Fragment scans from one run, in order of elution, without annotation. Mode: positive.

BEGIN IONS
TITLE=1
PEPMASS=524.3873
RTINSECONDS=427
117.0906 12
133.0862 12
188.1029 8
265.1650 11
269.2571 9
377.2200 12
386.2086 9
414.7557 15
415.2619 12
416.3270 8
491.3633 9
512.8692 42
513.3713 58
513.8709 23
515.3486 46
515.8483 19
516.3506 10
521.3821 100
521.8852 60
522.3878 45
522.4368 10
522.8846 26
END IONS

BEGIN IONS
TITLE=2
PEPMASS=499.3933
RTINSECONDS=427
127.1455 8
133.0854 20
144.0726 8
210.1180 8
221.1407 12
255.1592 8
285.2803 11
290.3062 9
316.2288 9
330.1149 8
349.7762 12
392.7541 10
395.2228 13
471.3351 14
482.8397 8
490.8560 100
491.3596 52
491.8572 24
493.3370 38
493.8330 14
496.3517 9
497.3346 9
END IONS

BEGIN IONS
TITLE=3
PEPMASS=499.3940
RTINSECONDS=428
133.0862 11
177.1134 6
221.1423 9
237.2219 6
265.1633 7
320.1872 9
349.7704 7
384.2361 7
392.7459 10
393.2548 7
393.7535 7
395.7280 7
482.3387 8
482.3863 8
490.8575 100
491.3609 57
491.8552 16
492.3799 9
492.8795 7
493.3349 43
493.8383 33
494.3380 11
END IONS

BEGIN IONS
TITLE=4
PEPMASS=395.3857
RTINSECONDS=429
91.0546 24
105.0714 71
115.0558 23
117.0709 35
123.1169 34
130.0770 33
131.0853 47
133.0999 32
145.1004 100
146.1025 25
149.1344 22
159.1151 97
173.1281 46
174.1332 24
185.1344 25
201.1624 23
255.2121 43
261.2518 23
275.2693 32
276.2776 37
301.2914 33
327.3162 23
END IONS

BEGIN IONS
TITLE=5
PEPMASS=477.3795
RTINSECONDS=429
133.0867 22
166.0943 9
221.1355 12
222.1430 8
254.1567 8
271.1334 8
277.0905 8
285.2738 9
362.2165 13
362.7229 12
370.7330 8
374.7598 15
419.2291 8
425.0261 8
460.3341 16
461.3191 13
468.8449 100
469.3459 69
469.8480 11
470.3464 9
471.3235 43
471.8182 18
END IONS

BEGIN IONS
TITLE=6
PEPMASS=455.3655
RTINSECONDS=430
133.0854 26
141.1106 14
177.1120 16
188.0991 14
199.1261 10
222.1371 13
230.1624 9
232.1304 17
235.0935 9
243.1552 17
325.2846 13
329.3053 11
340.2068 18
348.7178 18
351.1985 36
417.3301 10
446.8297 100
447.3319 63
447.8249 15
449.3085 89
449.8099 52
450.3153 14
END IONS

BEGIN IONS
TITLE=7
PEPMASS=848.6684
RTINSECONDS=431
97.1033 15
117.0907 15
133.0865 16
141.1616 15
175.9854 19
177.1081 21
189.0957 18
220.1413 16
221.1316 19
263.1584 15
265.1685 17
329.3052 31
350.1389 16
359.2233 17
368.2028 17
384.2460 16
571.3840 16
597.1292 18
713.5586 15
831.6019 100
832.6010 59
846.2523 16
END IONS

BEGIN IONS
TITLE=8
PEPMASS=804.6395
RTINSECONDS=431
150.0111 30
179.0372 30
221.1413 48
286.2049 29
293.1776 83
294.1935 37
309.1514 27
311.1872 100
312.1917 32
315.1763 28
326.1568 33
330.0068 32
526.7717 39
547.4022 79
548.4050 38
591.3486 29
611.3078 27
727.5156 30
759.2611 27
783.2480 28
787.5767 85
788.5916 55
END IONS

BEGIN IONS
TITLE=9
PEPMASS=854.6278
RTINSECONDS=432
117.0929 30
159.0292 30
193.1005 31
221.9534 26
230.1624 27
248.9878 26
285.0388 30
293.1525 31
300.0603 26
367.0210 33
410.1231 26
429.3331 27
539.1009 33
562.3712 31
563.3726 36
647.8947 33
729.8504 32
809.0121 35
812.8999 31
850.6349 100
851.6429 44
852.6348 30
END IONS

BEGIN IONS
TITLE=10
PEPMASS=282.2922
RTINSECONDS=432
109.1008 22
111.1175 16
114.0919 23
123.1178 16
125.1313 29
128.1059 20
135.1182 37
139.1118 16
142.1237 20
149.1322 30
153.1279 19
156.1381 15
170.1543 13
177.1658 13
184.1715 29
191.1785 15
240.2292 15
243.2310 47
247.2421 100
248.2452 26
265.2528 91
266.2550 23
END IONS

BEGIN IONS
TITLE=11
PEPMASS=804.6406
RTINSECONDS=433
133.0873 46
167.1209 15
177.1126 24
205.1463 24
221.1385 22
268.0352 15
285.2787 22
293.1789 51
294.1776 32
309.1876 18
311.1891 74
312.1967 46
329.2009 30
397.2429 17
441.2832 15
547.4003 88
548.4099 22
549.4122 21
551.4026 18
787.5732 100
788.5746 47
789.5770 28
END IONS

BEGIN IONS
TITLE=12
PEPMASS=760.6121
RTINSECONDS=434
133.0867 24
155.1738 10
171.1185 15
177.1101 11
221.1405 16
241.2459 11
265.1637 16
266.1732 10
285.2767 15
286.2833 11
309.1885 16
327.1985 11
353.2148 17
397.2396 14
435.3672 15
449.2987 13
479.4031 10
483.3413 14
547.3407 12
681.5421 11
743.5515 100
744.5568 37
END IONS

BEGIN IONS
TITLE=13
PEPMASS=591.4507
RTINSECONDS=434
93.0706 3
107.0847 5
133.0831 3
142.0820 3
143.0816 3
145.0533 3
155.9923 3
157.1019 7
197.1361 3
203.0878 3
229.1740 3
301.2180 4
304.2588 5
325.2094 4
365.1357 3
411.3606 100
412.3644 28
413.3700 5
416.2260 3
429.3710 4
430.3819 6
589.4005 3
END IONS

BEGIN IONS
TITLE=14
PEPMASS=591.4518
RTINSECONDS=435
107.0834 7
110.0898 5
110.1085 5
123.1176 5
133.0991 4
141.0718 4
147.1197 4
151.9975 4
157.1038 10
199.1484 8
242.0588 5
302.2090 5
365.1364 4
393.3554 4
411.3624 100
412.3653 19
413.3693 6
429.3706 15
430.3719 6
435.2239 5
508.7514 5
589.5077 4
END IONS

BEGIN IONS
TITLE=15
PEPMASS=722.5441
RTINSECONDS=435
103.0764 34
109.1031 48
127.1702 44
135.0884 38
197.9101 39
233.2131 38
286.2788 44
349.2018 34
359.0310 38
365.1376 34
366.1338 39
381.1114 38
430.0666 51
435.3442 36
481.3052 44
503.3080 39
511.1267 36
563.8846 36
641.3820 38
701.5320 41
718.5532 72
719.5586 100
END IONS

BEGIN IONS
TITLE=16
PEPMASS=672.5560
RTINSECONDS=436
133.0854 25
163.0735 6
175.0941 6
177.1116 20
221.1403 11
222.1377 9
265.1647 17
285.2773 13
309.1933 7
310.1940 5
315.1208 7
329.3035 22
330.3026 6
343.1476 6
344.1557 6
371.2232 7
459.2856 13
567.4404 5
655.4965 100
656.4972 39
657.5109 13
669.4287 7
END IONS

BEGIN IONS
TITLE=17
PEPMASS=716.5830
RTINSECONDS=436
133.0880 37
177.1109 45
217.1423 23
217.1862 20
286.2822 19
327.1953 19
329.3016 30
337.0989 26
341.0311 22
353.2300 32
369.1954 23
385.1467 19
419.2413 19
439.2737 21
439.3153 19
481.4081 21
569.3325 20
683.1469 19
699.5292 100
700.5284 39
713.4474 20
713.6009 19
END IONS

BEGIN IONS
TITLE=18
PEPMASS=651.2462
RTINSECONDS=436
216.1531 5
269.2508 4
271.1727 4
285.2716 6
337.1050 100
337.1544 4
338.1079 32
339.1082 11
339.2489 4
340.1174 4
366.1414 4
435.3070 3
469.3777 5
479.3380 3
516.7614 3
523.4090 4
542.3697 3
571.0417 3
572.1066 4
611.4650 4
649.3581 3
649.4216 8
END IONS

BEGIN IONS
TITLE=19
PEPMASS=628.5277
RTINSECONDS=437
133.0866 29
139.1474 5
161.1181 4
177.1136 21
179.1170 4
221.1373 14
265.1613 7
285.2771 12
286.2841 6
309.1924 8
329.3037 15
330.3125 5
353.2155 7
372.2236 4
415.2543 17
480.3997 4
523.4202 5
567.4567 5
568.4430 5
611.4729 100
612.4741 37
613.4793 17
END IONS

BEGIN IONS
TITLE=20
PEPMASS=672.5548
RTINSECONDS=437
113.1399 22
133.0845 36
163.0724 32
197.2282 22
221.1396 46
242.2414 24
265.1653 47
285.2795 31
312.0388 22
329.3056 22
330.3211 23
343.1560 23
355.2171 23
398.4055 22
459.2805 35
473.2282 26
478.7375 22
538.1225 22
655.4974 100
656.4994 71
665.9453 22
666.7049 22
END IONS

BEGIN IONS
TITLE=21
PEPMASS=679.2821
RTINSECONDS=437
143.1078 2
236.0586 2
237.9159 2
262.1723 2
297.0532 2
336.9784 3
337.1032 43
338.1084 8
343.6653 2
364.2871 2
365.1364 100
365.7079 2
366.1396 17
367.1439 3
394.2807 3
426.1418 2
457.2019 2
508.3838 2
590.1818 2
676.8988 2
677.3774 2
677.4767 28
END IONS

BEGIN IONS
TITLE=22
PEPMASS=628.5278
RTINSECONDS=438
105.0377 4
117.0923 6
127.1545 4
133.0849 15
139.1489 6
177.1146 15
197.2282 7
241.2767 4
265.1644 6
283.1820 6
285.2780 14
309.1916 6
329.3080 26
330.3099 4
353.2129 6
355.7344 4
397.2926 4
415.2531 12
611.4733 100
612.4767 44
613.4766 7
625.3222 4
END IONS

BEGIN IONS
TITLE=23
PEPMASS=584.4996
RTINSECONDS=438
133.0851 10
141.1143 5
177.1128 18
178.1118 9
192.0878 6
197.2272 5
198.2347 7
221.1373 16
261.1094 7
265.1649 7
283.1762 7
285.2759 22
286.2842 7
329.3017 8
330.3088 8
353.2233 7
371.2251 31
479.3985 5
523.4182 8
567.4448 100
568.4485 33
569.4493 12
END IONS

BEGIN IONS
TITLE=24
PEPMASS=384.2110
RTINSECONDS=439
95.0859 18
141.9565 24
154.9856 27
179.1755 19
188.0122 18
195.9931 18
203.0707 21
207.2086 20
234.0885 18
252.0910 18
261.0820 22
272.0685 100
273.0730 19
274.0706 29
275.1458 18
299.1454 54
300.1628 18
302.1606 18
318.1555 19
319.1604 32
321.1666 19
355.1797 22
END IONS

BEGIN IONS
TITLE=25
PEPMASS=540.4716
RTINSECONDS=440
121.1028 2
133.0851 9
177.1137 14
205.1416 2
221.1374 11
241.2497 5
265.1606 4
282.2726 2
283.1778 3
285.2810 12
309.1926 7
310.1891 3
319.1872 2
327.2018 17
328.2063 3
329.3067 16
373.3369 3
479.3971 4
507.4920 3
523.4205 100
524.4234 24
525.4280 9
END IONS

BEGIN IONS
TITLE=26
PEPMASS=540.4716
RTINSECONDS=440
127.1478 3
133.0860 25
177.1131 15
178.1164 3
221.1378 14
222.1385 3
239.1478 7
265.1602 7
283.1751 3
285.2760 17
309.1921 2
327.2003 27
328.2025 7
329.3019 7
330.3083 3
436.3654 4
479.3954 7
498.4905 3
523.4203 100
524.4236 36
525.4260 5
538.3483 3
END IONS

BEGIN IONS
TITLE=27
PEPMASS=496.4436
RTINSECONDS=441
99.1220 3
114.1403 3
133.0847 9
177.1115 9
178.1177 7
185.1328 3
195.1183 4
197.2259 4
221.1341 5
234.0732 3
265.1770 3
283.1765 25
284.1728 5
285.2765 19
286.2794 3
329.3040 8
391.3411 6
435.3734 5
451.3703 3
479.3934 100
480.3959 29
481.3952 4
END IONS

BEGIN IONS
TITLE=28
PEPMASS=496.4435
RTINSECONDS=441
117.0888 7
125.1297 2
131.0706 2
133.0854 20
177.1134 17
178.1181 2
195.1209 5
221.1400 4
241.2478 2
265.1664 3
266.1730 2
283.1759 29
284.1795 3
285.2787 12
286.2854 2
329.3051 6
330.3045 3
347.3092 2
435.3681 2
479.3940 100
480.3974 31
481.3988 6
END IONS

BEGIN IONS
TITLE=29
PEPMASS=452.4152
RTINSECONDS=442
93.0686 5
111.1206 5
131.0698 5
133.0856 24
151.0981 6
177.1095 10
195.1227 13
197.2252 5
199.1708 6
221.1363 8
239.1470 33
240.1518 5
285.2759 9
329.3083 8
386.2360 6
395.3591 6
413.2737 5
433.2101 5
435.3682 100
436.3682 21
437.3767 10
450.7790 6
END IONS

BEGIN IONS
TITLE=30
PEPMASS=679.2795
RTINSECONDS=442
97.0601 3
133.0921 4
141.0859 3
161.1323 3
227.0567 3
229.1378 3
244.2787 3
293.1830 3
337.1058 72
338.1061 16
339.1791 3
349.1719 3
365.1360 100
365.3476 3
366.1380 22
367.1396 5
369.0959 3
408.9920 4
415.1149 3
455.3414 4
514.4092 5
676.5002 3
END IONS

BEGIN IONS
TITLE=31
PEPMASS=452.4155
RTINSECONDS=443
127.1477 4
133.0865 20
134.0919 2
141.1125 3
151.0928 2
156.1810 2
177.1112 9
197.2309 3
221.1401 6
222.1492 2
239.1481 37
240.1485 3
241.2560 2
285.2759 15
286.2796 3
329.3075 7
369.2869 2
391.3414 2
413.3768 2
435.3681 100
436.3713 27
437.3716 4
END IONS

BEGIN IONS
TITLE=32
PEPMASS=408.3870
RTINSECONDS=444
97.1052 4
127.1454 4
133.0855 16
177.1120 21
185.0814 4
195.0909 4
195.1223 24
197.1216 4
197.2231 4
206.1651 4
241.0975 4
242.2580 4
260.2440 4
285.2762 6
347.3150 4
353.7195 4
360.0677 4
361.0229 5
391.3418 100
392.3469 28
393.3485 9
402.7709 5
END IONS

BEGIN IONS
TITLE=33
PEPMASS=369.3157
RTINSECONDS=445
106.0386 21
132.0893 20
167.0950 35
169.9965 22
171.0663 24
189.0108 20
230.1380 21
237.1985 28
239.0641 25
244.2134 19
245.1060 20
255.1497 19
366.4456 20
367.1408 100
367.3421 34
END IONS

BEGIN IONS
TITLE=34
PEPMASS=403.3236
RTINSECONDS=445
97.9712 5
101.0655 4
131.0834 4
133.0829 5
145.9931 4
171.1377 100
172.1407 12
173.1479 6
207.0225 5
263.2227 4
297.1764 4
321.1129 4
337.2008 4
338.1106 4
365.1348 12
382.4025 5
384.2962 4
385.3299 7
386.3481 5
400.3125 4
400.4159 4
401.4151 7
END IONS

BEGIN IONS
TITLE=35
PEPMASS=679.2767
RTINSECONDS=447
111.0829 3
117.0885 3
134.0918 3
234.9318 3
273.9596 3
315.1407 3
322.1578 3
325.1949 3
335.4105 2
337.1043 33
338.1086 9
365.1352 100
366.1386 15
367.1414 6
368.1376 3
378.2203 3
410.2476 3
516.2685 2
616.2729 3
623.4113 2
677.4235 3
677.4727 4
END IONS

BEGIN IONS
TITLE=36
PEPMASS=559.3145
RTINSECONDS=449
107.0854 42
142.9385 71
161.1322 46
177.1121 71
222.0836 42
309.2767 100
310.2840 42
311.2883 50
313.2550 40
343.2707 40
347.2449 40
351.7812 48
367.2794 40
411.3028 46
435.3149 58
440.3408 44
455.3285 79
480.4417 40
506.8647 40
525.2753 42
528.0360 44
557.3359 63
END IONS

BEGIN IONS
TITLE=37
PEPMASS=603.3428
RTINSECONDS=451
142.9389 32
195.0602 22
233.1128 19
240.0828 20
249.1696 20
261.1132 42
283.1004 20
303.2433 23
313.2177 19
325.2047 27
365.1379 100
366.1435 25
395.3314 20
436.3610 20
455.3274 20
483.3567 48
484.3723 22
500.3627 21
563.4413 34
577.4691 19
584.4855 19
600.4678 23
END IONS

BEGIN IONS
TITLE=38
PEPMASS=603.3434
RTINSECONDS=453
142.9374 53
151.0331 34
186.1325 20
193.0479 19
221.0850 19
237.0683 20
239.0809 28
261.1073 46
310.1467 25
325.2022 47
337.7672 19
345.2080 21
363.2186 19
365.1367 100
366.1390 48
432.7509 19
435.3022 25
453.4130 20
479.3596 22
483.3647 62
484.3633 56
563.4457 31
END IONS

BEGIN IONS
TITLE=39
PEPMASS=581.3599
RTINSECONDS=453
155.1069 8
166.0917 9
187.1375 7
217.0338 8
268.1686 8
284.2603 8
285.2703 7
293.1694 9
313.1672 7
313.2059 25
337.1206 8
365.1276 7
385.1193 7
458.2482 8
479.4075 7
481.3904 8
493.0384 7
501.3766 100
502.3771 24
547.3496 8
579.3688 9
579.4367 6
END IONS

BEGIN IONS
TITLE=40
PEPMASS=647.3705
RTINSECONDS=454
138.0160 8
142.9415 13
152.9378 8
154.0117 9
155.9450 9
171.1002 8
209.0760 7
221.0802 7
239.0826 17
243.1798 9
251.0501 7
283.1205 9
331.1779 8
337.1041 100
353.1999 7
362.2329 7
365.1355 14
501.2757 7
527.3941 18
528.3967 12
543.3741 9
564.3756 8
END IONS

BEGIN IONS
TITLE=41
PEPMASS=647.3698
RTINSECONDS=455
105.0316 9
136.0863 7
142.9366 11
149.0603 10
159.1145 5
177.1134 8
195.0603 5
246.2313 6
305.1370 5
309.1269 6
337.1053 100
365.1302 5
366.1339 9
420.2679 6
455.3525 6
462.3095 6
483.3666 9
500.3682 8
527.3936 17
528.3986 6
565.4048 6
567.3842 8
END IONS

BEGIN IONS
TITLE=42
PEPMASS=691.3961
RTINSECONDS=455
107.9638 13
142.9390 15
175.1317 14
227.2006 15
243.1100 14
257.1579 13
317.8966 13
347.2496 30
349.2829 14
365.1351 100
366.1349 23
398.1912 17
499.3573 13
505.8003 15
527.3787 13
571.4236 54
572.4257 36
587.4023 15
630.4863 14
680.9555 13
681.9573 13
689.4370 17
END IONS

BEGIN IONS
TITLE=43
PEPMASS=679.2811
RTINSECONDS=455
183.0986 2
213.8382 2
243.0963 3
261.1077 2
337.1046 64
338.1079 15
339.1154 3
364.2150 2
364.8224 2
365.1373 100
365.2175 2
365.8828 2
366.1401 25
367.1414 6
377.2390 2
441.2137 2
519.3546 2
599.4392 2
631.4553 2
676.9144 3
677.4318 2
677.4680 2
END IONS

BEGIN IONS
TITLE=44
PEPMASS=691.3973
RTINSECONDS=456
95.0801 32
142.9427 31
155.1020 36
166.0866 28
195.0589 35
221.1365 31
222.0837 34
329.2126 30
353.1515 46
364.1315 34
365.1375 100
366.1400 82
368.1531 35
379.1763 31
379.2769 30
395.2776 35
407.2971 30
423.1875 30
571.4158 81
572.4220 99
591.4335 39
611.5634 30
END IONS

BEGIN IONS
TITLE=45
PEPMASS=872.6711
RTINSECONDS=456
93.0725 9
95.0859 11
100.0487 8
124.1235 9
177.1081 9
190.1087 7
221.1353 10
255.1372 9
269.1562 7
297.9998 7
309.2793 100
310.2834 22
310.3446 9
317.1667 8
338.1365 8
345.2374 7
368.3401 8
441.3473 7
686.8209 8
855.5927 20
856.6098 11
870.1160 7
END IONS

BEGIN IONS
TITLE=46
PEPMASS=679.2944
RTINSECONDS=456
113.9811 3
160.1595 3
202.1707 3
208.0596 3
245.9069 3
252.2520 3
293.2148 3
307.3430 3
308.2186 3
337.1058 60
338.1075 12
338.3083 3
340.1174 3
357.3376 3
364.8908 3
365.1360 100
366.1401 24
367.1353 9
398.3142 3
456.3775 3
465.0926 3
677.4503 4
END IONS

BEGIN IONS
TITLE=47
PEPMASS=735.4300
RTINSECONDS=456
153.0756 40
162.9852 45
179.0824 42
195.0589 42
205.1216 38
266.1245 36
287.1475 38
314.0124 49
337.1053 38
345.0601 40
359.7925 44
381.0060 42
395.3773 36
481.3252 40
540.2971 42
571.4137 40
615.4428 100
616.4429 87
635.4814 49
655.4984 42
713.1813 42
725.5753 40
END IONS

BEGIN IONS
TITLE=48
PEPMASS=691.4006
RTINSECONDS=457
100.9896 19
131.0858 19
133.0853 21
190.9843 22
261.1044 21
273.1803 26
283.1151 29
309.1233 30
328.0879 22
328.2644 22
338.1072 25
351.2186 20
365.1360 100
366.1382 24
381.1069 21
395.2825 28
413.2953 24
415.2448 21
571.4117 73
572.4302 38
633.4204 20
672.6582 20
END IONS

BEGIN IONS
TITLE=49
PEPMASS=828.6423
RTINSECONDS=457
95.0865 11
99.9910 12
111.0809 11
147.1149 10
169.1215 10
177.1134 13
187.1077 9
221.1349 10
247.1432 11
265.1652 9
309.2792 100
310.2804 22
311.2836 14
335.2985 9
337.1108 16
353.3062 10
469.9292 9
518.2269 10
757.3554 9
811.5792 30
825.4692 11
825.9670 12
END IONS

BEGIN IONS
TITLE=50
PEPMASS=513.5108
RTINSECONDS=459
95.0840 11
105.0296 8
109.1021 11
123.1132 8
125.0935 9
137.1288 18
165.1689 8
221.2251 14
237.1537 10
239.2371 69
240.2366 14
248.1414 8
257.2466 100
258.2528 17
275.2577 17
276.2585 9
283.1855 9
383.2800 9
399.2872 8
509.3842 10
510.3588 11
511.3366 10
END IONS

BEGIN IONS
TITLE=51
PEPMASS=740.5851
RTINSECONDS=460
105.0336 16
123.1153 16
131.0675 14
149.1035 13
173.1296 13
177.1160 13
200.0079 14
207.1284 13
221.1376 16
251.1352 13
263.1453 14
309.2795 100
310.2802 58
311.2829 30
314.1144 14
352.2215 14
367.1426 13
377.2387 13
723.5217 54
724.5319 24
725.5324 16
738.4645 17
END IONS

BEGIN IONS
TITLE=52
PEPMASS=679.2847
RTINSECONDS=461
111.0808 3
138.8160 3
151.0209 3
163.0740 3
187.0722 3
222.8102 3
267.0074 3
309.2923 3
337.1035 62
337.1644 3
338.1093 8
338.2021 3
365.1357 100
365.2173 3
366.0576 3
366.1399 19
366.2592 3
367.1407 4
449.3701 3
469.1923 3
512.0980 3
637.3245 3
END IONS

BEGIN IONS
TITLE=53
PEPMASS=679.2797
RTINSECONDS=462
121.1049 2
175.1342 1
213.2685 2
243.0986 3
249.2261 2
261.1204 2
298.2777 1
309.2708 2
326.8607 2
337.1045 53
338.1067 14
339.1049 2
363.2098 1
363.8164 1
365.1351 100
366.1399 22
367.1476 3
368.1452 1
416.2094 1
428.3568 2
592.5361 2
677.4474 2
END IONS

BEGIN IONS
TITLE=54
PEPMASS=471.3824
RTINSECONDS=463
110.1064 56
119.0841 56
135.1161 56
141.1142 69
145.0936 64
161.1448 79
165.1244 59
169.0904 67
186.1405 59
193.1169 56
202.1055 64
203.1839 69
261.1114 56
265.1424 56
280.1018 67
344.2329 62
369.2562 62
426.3303 59
429.1884 59
451.3236 59
453.3289 100
455.3465 59
END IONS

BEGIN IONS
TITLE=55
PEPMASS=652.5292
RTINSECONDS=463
129.0697 5
155.1365 6
178.1176 6
218.8655 5
219.1215 5
228.1425 5
267.1568 5
303.2224 5
309.2766 17
310.2802 15
311.2839 6
313.1671 6
337.1037 100
338.1080 33
339.1126 10
339.3475 5
371.2227 5
447.3490 6
504.4101 6
601.4656 6
635.4664 9
649.9302 6
END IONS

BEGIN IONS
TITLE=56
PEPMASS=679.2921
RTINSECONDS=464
163.0740 3
243.1089 2
297.1662 2
315.1620 3
335.2171 3
336.9892 2
337.1041 64
338.1091 14
339.1121 4
364.8470 2
365.1342 100
366.1393 25
367.1367 6
371.0773 2
423.3796 2
END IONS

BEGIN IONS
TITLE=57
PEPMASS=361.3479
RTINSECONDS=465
96.0890 2
105.0334 31
106.0391 5
127.9877 2
135.0445 2
157.0993 2
163.0753 100
164.0795 17
221.1158 3
307.1895 2
321.2087 3
324.3314 2
339.2201 4
345.1707 2
357.2398 2
359.2532 2
359.2985 2
END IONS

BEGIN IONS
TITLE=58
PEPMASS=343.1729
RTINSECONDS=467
105.0336 56
106.0383 7
107.0360 7
145.0624 10
163.0749 100
164.0802 17
165.0733 7
172.9831 8
179.1142 7
185.0137 6
205.0076 7
261.2231 9
299.2583 5
305.2407 6
305.3104 6
320.8884 7
321.2142 11
339.2235 15
340.1098 6
341.2625 5
341.3977 6
END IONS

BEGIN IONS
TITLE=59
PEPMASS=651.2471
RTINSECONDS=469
141.1152 5
200.0247 7
215.0259 6
218.1453 7
261.1042 6
261.2488 6
293.1011 6
303.0493 6
307.1510 7
322.3004 7
337.0219 8
337.1039 100
338.1059 31
339.1080 11
365.1221 6
398.1987 6
613.5410 8
645.4264 7
648.3651 4
649.3883 6
END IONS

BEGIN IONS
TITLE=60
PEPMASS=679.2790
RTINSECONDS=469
125.0978 3
129.0651 3
141.1189 3
156.1734 3
166.1249 4
197.1498 3
209.1765 3
213.1842 3
253.1115 3
333.2399 3
337.1044 48
338.1058 15
365.1358 100
366.1369 21
367.1418 7
379.2378 3
405.2686 4
471.3782 4
478.3411 3
575.4018 3
677.4030 4
677.4589 3
END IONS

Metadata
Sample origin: Homo sapiens
Acquired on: maXis
Preparation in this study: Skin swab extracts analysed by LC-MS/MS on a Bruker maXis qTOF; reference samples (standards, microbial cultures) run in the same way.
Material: skin swab
Project: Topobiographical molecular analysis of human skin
